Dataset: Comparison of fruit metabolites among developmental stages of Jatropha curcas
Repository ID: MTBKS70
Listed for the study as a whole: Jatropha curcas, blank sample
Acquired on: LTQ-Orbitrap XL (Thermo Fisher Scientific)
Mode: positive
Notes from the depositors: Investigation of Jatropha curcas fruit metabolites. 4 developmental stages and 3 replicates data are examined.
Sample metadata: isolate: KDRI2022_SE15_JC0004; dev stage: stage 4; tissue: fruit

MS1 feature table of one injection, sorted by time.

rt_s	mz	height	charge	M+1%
429	233.077	1.6e5	-	-
429	130.050	1.5e5	-	-
429	308.081	1.0e5	-	-
429	239.113	9.6e4	-	-
429	117.018	8.6e4	-	-
429	545.945	8.5e4	-	-
429	240.072	7.8e4	-	-
429	268.103	7.8e4	-	-
429	534.167	6.5e4	-	-
429	316.139	5.9e4	-	-
429	613.160	5.8e4	-	-
429	261.001	5.6e4	-	-
429	250.016	5.6e4	-	-
429	494.133	5.2e4	-	-
431	119.090	3.5e5	-	-
431	186.040	2.4e5	-	-
431	243.061	1.4e5	-	-
431	181.017	8.3e4	-	-
431	336.075	6.3e4	-	-
431	242.106	6.3e4	-	-
431	289.032	6.1e4	-	-
431	356.155	5.5e4	-	-
431	216.087	4.9e4	-	-
431	415.100	4.5e4	-	-
431	269.051	4.3e4	-	-
432	350.181	1.8e5	-	-
432	162.113	1.7e5	-	-
432	321.962	1.2e5	-	-
432	287.197	1.0e5	-	-
432	162.040	9.1e4	-	-
432	202.017	8.3e4	-	-
432	394.171	5.5e4	-	-
432	534.937	4.7e4	-	-
432	168.066	4.7e4	-	-
434	146.014	8.8e4	-	-
434	307.096	7.6e4	-	-
436	172.985	3.1e5	-	-
436	152.056	1.7e5	-	-
436	366.085	9.4e4	-	-
436	301.043	8.7e4	-	-
